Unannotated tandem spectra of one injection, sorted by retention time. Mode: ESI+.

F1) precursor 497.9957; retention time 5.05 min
104.991	100
169.987	77
186.997	61
251.995	35
269.000	6
292.965	3
333.989	11

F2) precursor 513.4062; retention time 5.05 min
169.987	50
185.959	100
266.976	50
267.973	50
333.976	50

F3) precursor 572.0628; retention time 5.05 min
162.050	61
186.999	4
244.044	13
268.982	4
269.003	3
325.039	4
325.074	2
326.058	100

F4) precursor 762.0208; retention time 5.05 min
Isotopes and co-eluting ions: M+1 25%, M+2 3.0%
104.991	4
186.993	8
187.999	2
269.000	100
270.004	36
350.996	12
352.010	8
433.005	90
434.006	85
515.006	34
516.008	62
597.019	2
598.015	3

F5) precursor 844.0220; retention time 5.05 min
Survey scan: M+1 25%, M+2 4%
186.997	2
269.000	20
270.004	6
351.004	6
352.007	3
433.008	37
434.009	40
515.009	75
516.011	100
597.002	9
598.012	12
679.008	3
680.011	6

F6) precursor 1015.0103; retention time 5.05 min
268.996	31
284.970	31
433.008	49
433.037	31
515.003	85
530.967	60
597.009	31
612.991	51
613.008	31
679.004	55
694.977	49
761.000	34
777.039	31
842.995	51
843.032	100
843.057	42
924.996	44
1007.017	35

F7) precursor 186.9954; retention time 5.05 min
104.995	100

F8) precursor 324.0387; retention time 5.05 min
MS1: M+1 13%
159.546	2
160.036	100

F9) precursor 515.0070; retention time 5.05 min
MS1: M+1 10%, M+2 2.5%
104.991	24
186.997	94
269.000	100

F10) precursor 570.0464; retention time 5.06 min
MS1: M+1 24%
104.992	17
160.031	71
186.993	33
242.033	8
269.000	49
324.039	100
433.008	2

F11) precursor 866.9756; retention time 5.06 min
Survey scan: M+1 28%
128.955	5
269.000	30
292.957	16
350.993	5
374.948	30
374.973	22
432.999	22
456.978	51
515.019	40
538.966	100
596.998	12
597.026	7
620.959	81
679.000	7
679.022	7
702.961	78
784.921	7
784.972	25

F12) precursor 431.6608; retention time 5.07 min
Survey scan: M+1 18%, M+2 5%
185.949	100

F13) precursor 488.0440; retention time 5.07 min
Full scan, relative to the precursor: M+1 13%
160.033	100
242.035	10
324.042	11

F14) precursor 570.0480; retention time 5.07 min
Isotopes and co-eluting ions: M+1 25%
104.997	2
160.035	72
186.995	3
242.042	11
269.001	5
324.039	100

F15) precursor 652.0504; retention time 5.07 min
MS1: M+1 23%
104.992	3
160.033	19
186.991	3
269.003	7
324.039	100
406.035	2
433.014	3
488.052	4

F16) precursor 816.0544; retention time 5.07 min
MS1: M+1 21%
160.033	6
186.993	5
269.001	46
324.039	81
350.996	3
405.972	3
406.026	17
406.043	13
433.017	16
434.006	6
488.036	83
515.010	17
516.012	3
570.045	100
596.999	7
652.046	9
678.972	3
678.983	3

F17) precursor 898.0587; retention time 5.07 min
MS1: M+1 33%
186.995	4
268.991	14
324.044	14
406.057	5
432.997	9
434.000	3
488.058	25
515.000	21
570.055	100
596.995	7
652.031	18
679.008	12
680.023	3
734.058	13
761.032	4
816.043	4
843.009	6
843.033	5

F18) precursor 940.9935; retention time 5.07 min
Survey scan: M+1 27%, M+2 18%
269.001	7
284.972	28
284.989	7
432.982	14
433.009	15
448.984	53
515.013	58
530.984	100
596.995	18
612.984	81
679.023	27
679.045	16
694.978	51
695.030	18
760.982	12
761.024	12
777.005	25
858.988	9

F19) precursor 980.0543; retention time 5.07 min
268.994	22
433.006	35
488.033	42
515.010	39
515.992	10
570.048	100
597.013	14
652.056	93
679.008	16
734.050	65
761.005	10
816.059	34
843.025	15
843.062	10
898.020	15
898.049	19
898.074	21
925.014	11

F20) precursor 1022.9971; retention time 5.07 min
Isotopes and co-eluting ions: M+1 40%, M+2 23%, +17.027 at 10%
433.017	14
448.964	13
515.010	60
530.981	67
597.020	31
612.984	35
679.012	43
694.997	100
761.017	42
777.013	47
777.060	20
842.984	21
843.021	38
858.988	83
924.993	10
925.023	14
941.012	10
941.063	10

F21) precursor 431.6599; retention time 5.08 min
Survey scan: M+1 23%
160.044	100
185.961	100

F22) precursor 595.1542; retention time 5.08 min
104.988	67
160.035	100
186.993	67
268.984	33
268.998	33
292.948	33
292.979	33
324.039	67
347.975	33
347.996	67
348.020	33
348.980	67
374.943	33
456.949	33
512.000	67
538.944	33

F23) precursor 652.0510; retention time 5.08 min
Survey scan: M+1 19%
160.037	21
186.991	3
242.037	3
269.001	15
324.039	100
406.043	3
432.997	3
488.049	6

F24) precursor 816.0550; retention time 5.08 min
160.038	3
186.999	5
269.003	18
270.006	2
324.044	96
350.999	3
406.046	10
433.006	17
433.998	3
434.027	3
488.052	100
515.007	18
515.999	2
570.052	88
596.999	4
652.060	14
679.008	3
761.013	3

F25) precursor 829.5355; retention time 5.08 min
160.030	11
269.001	69
324.036	73
433.000	62
434.006	11
488.055	39
515.003	67
515.986	11
570.045	100
596.989	25
597.016	25
652.024	14
652.067	22
678.968	11
679.016	29
679.041	18
734.039	18
760.997	11

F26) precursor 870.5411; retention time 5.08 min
160.038	7
186.993	11
268.994	69
324.044	20
351.015	9
433.009	59
488.040	24
515.003	100
570.055	50
597.009	22
652.067	10
679.023	40
734.028	9
734.062	13
761.028	24
816.023	9
843.013	22
843.037	16

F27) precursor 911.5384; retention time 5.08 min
268.998	40
324.039	55
433.000	71
488.036	39
515.016	92
570.038	100
597.002	30
652.049	34
652.082	21
678.990	27
734.054	30
734.096	21
761.024	26
816.047	28
816.071	17
843.037	25
898.020	31
898.074	21

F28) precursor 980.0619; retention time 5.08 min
268.994	19
324.031	21
433.009	25
488.040	34
515.000	38
516.012	6
570.045	95
597.002	18
652.053	100
679.019	19
734.070	58
761.024	18
762.036	5
816.051	37
843.017	13
844.000	6
898.066	17
924.993	7

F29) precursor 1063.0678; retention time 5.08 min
324.047	14
515.007	18
570.048	68
571.049	45
571.072	52
652.039	18
652.064	18
653.076	22
734.089	62
735.056	95
816.043	22
816.067	29
817.043	50
843.009	18
898.045	22
899.056	100
981.061	18
981.083	23

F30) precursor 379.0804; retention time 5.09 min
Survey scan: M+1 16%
104.997	4
160.035	100
297.078	4

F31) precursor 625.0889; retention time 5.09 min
104.995	5
160.037	46
161.041	4
186.993	15
242.048	5
268.996	32
269.999	5
270.995	4
297.082	14
297.099	5
324.044	43
325.046	11
326.058	4
350.985	4
379.082	100
432.997	19
433.020	8
514.997	5

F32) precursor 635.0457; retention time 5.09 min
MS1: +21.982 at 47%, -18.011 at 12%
160.040	13
186.995	13
226.976	13
269.000	100
281.001	13
307.024	7
324.036	7
344.957	7
344.983	7
345.004	7
350.991	13
351.009	26
372.973	33
373.005	26
390.996	13
432.994	32
454.974	26
455.001	26

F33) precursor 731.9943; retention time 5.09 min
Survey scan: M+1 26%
104.991	26
128.951	3
186.999	50
268.160	3
268.996	100
292.955	9
351.007	9
351.017	9
374.946	6
374.986	6
433.000	21
456.964	9
456.985	6
515.006	6
538.966	25
620.928	9
620.960	26
702.977	30

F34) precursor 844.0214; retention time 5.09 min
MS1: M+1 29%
186.993	2
268.996	24
270.002	6
351.004	7
351.997	3
433.005	41
434.009	40
515.009	66
516.008	100
597.016	7
598.008	10
678.993	2
680.019	4

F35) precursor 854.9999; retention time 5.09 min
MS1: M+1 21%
104.992	8
186.987	12
187.003	12
268.998	100
350.991	16
433.014	86
433.983	8
433.991	16
434.003	8
515.009	33
516.002	12
516.040	8
538.944	8
538.976	8
702.958	16
702.984	12
703.006	12
784.977	20

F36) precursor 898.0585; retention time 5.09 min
269.005	3
324.036	11
406.046	5
433.011	4
488.049	22
515.016	5
570.048	100
652.056	13
734.043	7

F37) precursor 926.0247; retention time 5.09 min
268.998	21
269.999	5
350.991	4
433.005	50
434.012	31
515.009	100
516.014	89
517.014	7
597.002	40
598.005	63
679.012	18
680.026	43
681.023	4
761.024	9
762.036	18
843.008	4
844.033	7
845.021	3

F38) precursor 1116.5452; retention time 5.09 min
269.000	38
432.997	41
488.027	17
514.997	77
570.038	33
570.065	19
597.016	41
652.049	30
679.015	66
761.047	46
843.033	100
898.082	31
925.022	52
980.048	22
980.088	31
1007.045	65
1062.055	31
1089.014	24

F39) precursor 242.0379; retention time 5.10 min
160.035	100

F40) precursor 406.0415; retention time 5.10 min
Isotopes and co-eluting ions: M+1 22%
160.033	100
242.037	3

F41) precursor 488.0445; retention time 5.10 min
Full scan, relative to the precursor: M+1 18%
160.033	100
242.039	5
324.044	5

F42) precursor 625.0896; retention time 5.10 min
104.994	3
160.035	27
186.995	6
242.035	4
268.998	33
270.002	5
297.068	17
324.054	23
325.034	5
350.988	3
351.020	3
379.079	100
432.982	2
433.003	9
434.015	3
488.049	3
515.000	3

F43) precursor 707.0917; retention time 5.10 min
160.035	24
186.993	11
269.003	62
270.009	12
297.080	16
324.041	77
325.041	24
350.993	12
379.071	100
433.008	33
434.000	17
461.091	14
488.027	15
488.049	18
514.994	29
516.024	17
543.088	20
570.055	18

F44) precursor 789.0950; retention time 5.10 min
160.029	20
186.997	45
268.991	100
324.044	83
325.049	15
379.082	65
433.005	68
434.000	27
461.061	15
461.082	21
488.061	38
515.019	58
516.018	32
543.085	73
570.042	63
597.002	15
625.084	54
679.015	15

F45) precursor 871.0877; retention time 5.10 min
269.000	86
269.997	21
324.044	49
379.082	51
433.003	90
488.055	38
515.000	100
516.018	44
543.101	60
570.031	62
571.035	23
571.065	39
596.988	26
597.019	29
598.029	30
625.088	73
652.067	21
679.004	32

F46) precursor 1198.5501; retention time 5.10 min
432.988	34
433.008	59
515.009	99
597.016	63
679.012	56
761.001	67
843.025	100
925.001	78
925.039	64
925.065	33
1006.955	33
1007.049	91
1062.046	37
1062.087	35
1089.005	45
1089.060	43
1171.014	46
1171.086	36

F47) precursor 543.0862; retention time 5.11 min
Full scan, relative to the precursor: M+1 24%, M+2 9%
104.994	18
160.033	100
161.039	14
162.057	7
187.001	33
188.017	7
242.033	11
242.059	7
269.012	34
270.004	7
297.085	47
324.039	39
324.062	25
325.037	11
325.049	7
379.082	34
433.015	11
434.018	11

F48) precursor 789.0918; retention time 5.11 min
160.035	16
186.997	17
269.001	100
270.000	13
324.039	59
351.002	14
379.085	70
433.003	36
488.037	36
489.037	16
489.068	15
515.020	54
516.005	23
543.059	31
543.092	47
570.032	28
570.055	36
625.081	39

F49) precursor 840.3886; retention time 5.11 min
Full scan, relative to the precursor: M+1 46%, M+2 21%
128.946	20
268.987	60
269.001	100
292.951	20
324.049	40
344.991	20
347.996	80
430.005	60
432.994	60
433.012	40
512.007	60
512.020	40
515.007	40
515.016	40
594.002	100
675.991	80
676.039	60
679.034	40

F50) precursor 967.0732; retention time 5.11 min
268.994	48
433.003	71
515.007	100
516.012	37
517.008	23
597.016	48
598.013	20
599.009	19
679.027	41
680.049	21
681.035	17
761.001	34
762.006	21
843.001	36
844.017	26
845.014	22
845.042	27
925.028	18

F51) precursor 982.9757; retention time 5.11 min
490.044	40
490.965	66
491.077	40
515.000	53
571.036	40
572.030	53
572.958	53
572.971	66
573.066	66
654.963	100
655.060	69
736.955	66
737.046	66
818.936	53
818.976	89
819.000	66
901.046	53
901.114	53

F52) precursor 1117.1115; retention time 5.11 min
268.996	36
433.015	42
515.016	83
516.009	34
570.062	24
597.027	44
679.023	47
760.998	42
789.109	33
843.038	70
844.025	29
871.098	40
898.050	39
925.028	41
925.998	26
953.090	100
1007.010	51
1008.018	39

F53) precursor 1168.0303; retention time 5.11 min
268.998	4
284.970	4
515.000	13
652.039	9
676.039	9
758.016	13
758.050	9
761.056	9
840.009	24
843.050	9
844.074	9
922.038	36
925.032	9
948.952	9
1004.033	100
1004.114	9
1086.012	67
1168.026	36

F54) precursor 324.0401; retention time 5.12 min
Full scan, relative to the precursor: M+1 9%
160.037	100

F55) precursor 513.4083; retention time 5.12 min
128.943	14
160.037	100
187.003	29
292.951	43
324.039	14
348.004	14

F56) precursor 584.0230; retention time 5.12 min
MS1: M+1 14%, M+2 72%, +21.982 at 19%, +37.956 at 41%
104.997	24
160.035	64
161.046	9
174.008	9
186.993	25
188.000	9
196.004	13
242.042	9
256.008	13
269.003	100
270.004	17
277.996	50
324.037	59
325.049	13
338.026	72
360.012	33
432.997	13
442.000	27

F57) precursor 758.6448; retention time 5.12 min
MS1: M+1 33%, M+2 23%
268.998	100
269.008	50
324.024	50
347.994	100
348.977	50
430.976	100
430.999	50
432.988	50
472.984	50
595.003	50

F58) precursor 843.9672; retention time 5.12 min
187.001	3
268.994	27
270.004	8
350.994	7
352.000	4
433.006	58
434.009	37
515.004	72
516.009	100
517.008	2
597.003	7
598.016	12
679.031	3
680.012	5
762.037	2

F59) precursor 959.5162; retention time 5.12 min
268.992	65
351.002	26
432.988	52
433.015	52
434.009	26
514.991	92
515.016	100
515.042	39
515.974	26
515.993	39
516.021	82
584.051	26
596.999	26
597.034	39
687.998	26
688.028	26
761.025	26
770.006	26

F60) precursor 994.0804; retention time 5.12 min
324.032	36
433.009	71
488.062	48
515.004	100
516.005	36
570.042	66
571.046	36
652.071	50
679.001	59
679.023	45
679.990	36
734.055	60
770.045	73
816.039	36
852.025	52
899.065	36
980.080	36
981.079	36

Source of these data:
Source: Homo sapiens
Mass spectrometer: ABI Sciex 6600 TripleTOF
Strain: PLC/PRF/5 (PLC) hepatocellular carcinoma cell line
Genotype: circLARP2 knockout
Material: Cultured cells
Sample: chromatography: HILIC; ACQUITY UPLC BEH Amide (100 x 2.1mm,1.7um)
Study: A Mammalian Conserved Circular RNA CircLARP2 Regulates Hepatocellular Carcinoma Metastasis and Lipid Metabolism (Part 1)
